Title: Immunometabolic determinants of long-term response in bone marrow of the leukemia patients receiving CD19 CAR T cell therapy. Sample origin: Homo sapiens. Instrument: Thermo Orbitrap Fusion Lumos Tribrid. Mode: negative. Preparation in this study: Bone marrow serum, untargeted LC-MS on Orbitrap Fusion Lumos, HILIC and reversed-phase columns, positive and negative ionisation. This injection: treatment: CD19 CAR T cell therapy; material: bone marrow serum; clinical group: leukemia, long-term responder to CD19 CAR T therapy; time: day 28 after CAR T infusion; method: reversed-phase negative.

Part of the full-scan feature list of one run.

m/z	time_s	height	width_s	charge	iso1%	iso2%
553.722	2	1.1e6	2	-	-	-
562.727	2	1.1e6	4	1	24	32
144.943	2	1.0e6	5	-	-	-
189.932	2	7.9e5	9	-	-	-
708.658	2	7.5e5	3	1	33	36
145.942	2	5.6e5	10	-	-	-
671.649	2	4.7e5	4	-	-	-
780.588	2	3.6e5	3	-	-	-
146.923	2	3.5e5	46	-	-	-
674.654	2	2.8e5	2	1	32	-
618.765	2	2.7e5	4	-	-	-
561.731	2	2.6e5	3	-	-	-
487.767	2	2.5e5	4	-	-	-
597.722	2	2.5e5	6	-	-	-
817.578	2	2.4e5	3	-	-	-
706.662	2	2.4e5	3	-	-	-
654.679	2	2.4e5	3	-	-	-
707.661	2	2.4e5	3	-	-	-
770.638	2	2.1e5	3	-	-	-
612.748	2	2.0e5	2	-	-	-
475.780	2	1.9e5	3	-	-	-
188.913	2	1.8e5	6	-	-	-
387.842	2	1.8e5	4	-	-	-
333.867	2	1.8e5	3	-	-	-
312.841	2	1.8e5	4	-	-	-
384.846	2	1.8e5	4	-	-	-
587.693	2	1.7e5	3	-	-	-
105.936	3	5.3e5	8	-	-	-
466.817	3	4.7e5	4	-	-	-
414.802	3	4.1e5	4	-	-	-
415.801	3	3.2e5	5	-	-	-
408.823	3	3.1e5	6	-	-	-
560.732	3	2.9e5	3	-	-	-
544.691	3	2.1e5	4	-	-	-
298.835	3	1.9e5	6	-	-	-
404.847	4	8.2e5	5	1	11	-
258.916	4	5.3e5	13	-	-	-
320.887	4	5.1e5	11	-	-	-
472.761	4	3.7e5	4	-	-	-
342.871	4	3.5e5	11	-	-	-
318.868	4	3.5e5	12	-	-	-
343.870	4	3.0e5	13	-	-	-
348.844	4	2.5e5	13	1	19	-
474.759	4	2.0e5	6	-	-	-
270.866	4	1.9e5	10	-	-	-
599.717	5	9.5e5	7	1	20	25
472.834	5	2.5e5	8	-	-	-
464.798	5	2.1e5	8	-	-	-
412.854	5	2.0e5	16	-	-	-
362.784	5	2.0e5	6	-	-	-
304.909	5	1.8e5	9	-	-	-
180.900	5	1.0e6	13	-	-	-
136.910	5	7.0e5	13	-	-	-
328.828	5	4.7e5	8	-	-	-
451.791	5	2.9e5	10	-	-	-
667.705	5	2.5e5	8	-	-	-
138.907	5	2.3e5	12	-	-	-
656.716	5	1.9e5	11	1	27	-
452.790	5	1.8e5	11	-	-	-
466.795	6	3.5e5	11	-	-	-
102.934	6	2.2e5	26	-	-	-
420.790	6	2.6e5	11	-	-	-
290.854	7	4.1e5	19	-	-	-
494.790	7	2.5e5	11	1	28	-
305.861	7	4.5e5	18	-	-	-
182.897	7	3.7e5	13	-	-	-
607.725	7	2.2e5	12	-	-	-
246.864	7	1.8e5	20	-	-	-
521.774	8	5.7e5	12	1	18	-
263.866	9	2.1e5	16	-	-	-
132.868	9	9.7e5	10	-	-	-
134.865	9	8.8e5	9	-	-	-
455.787	9	3.4e5	16	-	-	-
192.929	9	3.2e5	50	-	-	-
136.863	9	3.1e5	10	-	-	-
297.827	9	2.9e5	18	-	-	-
385.833	9	2.7e5	18	-	-	-
170.871	9	2.5e5	11	-	-	-
294.831	9	1.7e5	21	-	-	-
375.843	10	4.8e5	20	-	-	-
306.859	10	1.9e5	25	-	-	-
496.789	11	2.0e5	17	1	38	-
126.881	11	2.0e5	13	-	-	-
156.895	11	1.8e5	51	-	-	-
498.784	12	9.0e5	18	-	-	-
370.791	12	1.9e5	20	1	25	-
461.795	12	5.2e5	20	1	19	-
154.974	14	1.7e5	45	-	-	-
469.781	16	4.3e5	27	1	15	-
407.782	16	3.2e5	20	-	-	-
162.894	16	3.0e5	51	-	-	-
348.861	16	1.8e5	37	-	-	-
180.974	16	5.5e5	43	-	-	-
178.978	16	4.8e5	40	-	-	-
285.909	16	4.2e5	45	-	-	-
309.857	16	4.2e5	42	-	-	-
118.927	16	3.5e5	10	-	-	-
163.941	16	2.7e5	46	-	-	-
160.893	16	2.1e5	50	-	-	-
206.973	17	6.4e5	40	-	-	-
227.894	17	4.7e5	43	-	-	-
209.927	17	4.4e5	43	-	-	-
500.784	17	3.2e5	32	1	19	-
216.854	17	2.9e5	40	-	-	-
197.903	17	2.7e5	42	-	-	-
346.866	17	2.5e5	48	-	-	-
190.888	17	2.3e5	50	-	-	-
159.894	17	2.1e5	51	-	-	-
237.930	17	1.9e5	45	-	-	-
205.936	17	1.8e5	45	-	-	-
342.825	19	2.1e5	41	-	-	-
287.869	19	1.7e5	43	-	-	-
114.934	21	5.5e5	46	-	-	-
135.902	21	4.6e5	42	-	-	-
278.853	21	1.7e5	40	-	-	-
236.929	22	4.2e5	46	-	-	-
233.931	23	6.3e5	46	-	-	-
315.864	23	1.1e6	43	-	-	-
101.941	23	7.0e5	43	-	-	-
420.842	23	5.3e5	37	-	-	-
356.831	23	3.4e5	39	-	-	-
350.858	23	3.0e5	40	-	-	-
311.834	23	2.0e5	38	-	-	-
127.870	23	1.7e5	37	-	-	-
506.792	24	1.7e5	37	-	-	-
261.851	25	1.2e6	39	-	-	-
129.936	25	9.1e5	34	-	-	-
173.926	25	7.2e5	35	-	-	-
378.779	26	3.3e5	36	-	-	-
432.792	26	1.8e5	39	-	-	-
118.927	27	3.8e5	36	-	-	-
119.908	27	2.8e5	32	-	-	-
163.897	27	2.0e5	32	-	-	-
313.869	27	2.0e5	43	-	-	-
329.839	29	2.1e5	35	-	-	-
116.933	29	1.7e5	9	-	-	-
121.044	35	2.7e5	51	-	-	-
144.924	36	9.2e5	45	-	-	-
152.117	36	1.9e5	50	-	-	-
100.934	37	9.6e5	35	-	-	-
389.864	37	1.8e5	44	-	-	-
257.914	37	1.7e5	45	-	-	-
151.071	40	4.9e5	54	-	-	-
157.863	42	1.7e5	38	-	-	-
196.941	45	7.3e5	51	-	-	-
215.868	45	6.8e5	39	-	-	-
114.952	45	6.5e5	51	-	-	-
197.940	45	6.4e5	51	-	-	-
224.861	45	5.5e5	43	-	-	-
200.933	45	5.0e5	51	-	-	-
205.840	45	4.3e5	25	-	-	-
207.837	45	4.3e5	22	-	-	-
134.895	45	4.3e5	33	-	-	-
248.919	45	4.2e5	44	-	-	-
217.866	45	4.0e5	38	-	-	-
142.947	45	3.8e5	52	-	-	-
383.852	45	3.1e5	39	1	13	-
188.908	45	2.8e5	43	-	-	-
125.873	45	2.6e5	37	-	-	-
202.913	45	2.5e5	43	-	-	-
171.941	45	1.7e5	51	-	-	-
170.942	46	1.1e6	51	-	-	-
199.936	46	4.6e5	51	-	-	-
172.937	47	1.0e6	50	-	-	-
154.947	47	2.4e5	51	-	-	-
278.874	47	2.2e5	42	-	-	-
129.056	47	1.9e5	49	-	-	-
230.909	49	5.1e5	5	1	22	18
466.834	49	3.8e5	5	1	25	18
304.909	49	2.6e5	6	-	-	-
328.894	49	1.9e5	12	-	-	-
312.917	50	8.6e5	5	1	26	22
246.960	50	3.0e5	5	1	27	28
229.874	50	2.7e5	44	-	-	-
150.947	50	1.8e5	5	-	-	-
389.887	51	4.2e5	4	1	36	23
429.845	51	3.5e5	5	1	27	18
306.909	51	2.7e5	5	1	18	48
262.930	51	2.0e5	4	1	27	57
353.883	51	1.7e5	5	-	-	-
288.937	51	6.6e5	5	-	-	-
130.984	52	1.2e6	7	-	-	-
148.950	52	4.2e5	5	-	-	-
457.874	52	2.3e5	5	-	-	-
132.981	52	1.8e5	6	-	-	-
100.934	52	1.0e6	3	-	-	-
343.894	52	5.2e5	5	-	-	-
408.934	52	5.1e5	2	-	-	-
380.904	52	3.0e5	8	1	25	-
340.946	52	2.8e5	4	1	25	-
448.892	52	2.6e5	2	-	-	-
303.913	52	2.5e5	3	-	-	-
132.923	53	9.5e5	32	-	-	-
411.881	53	4.0e5	2	-	-	-
242.944	53	3.7e5	3	-	-	-
184.916	53	2.9e5	2	-	-	-
488.829	53	2.7e5	2	-	-	-
479.869	53	2.6e5	2	-	-	-
310.931	53	2.4e5	2	-	-	-
320.878	53	2.2e5	2	-	-	-
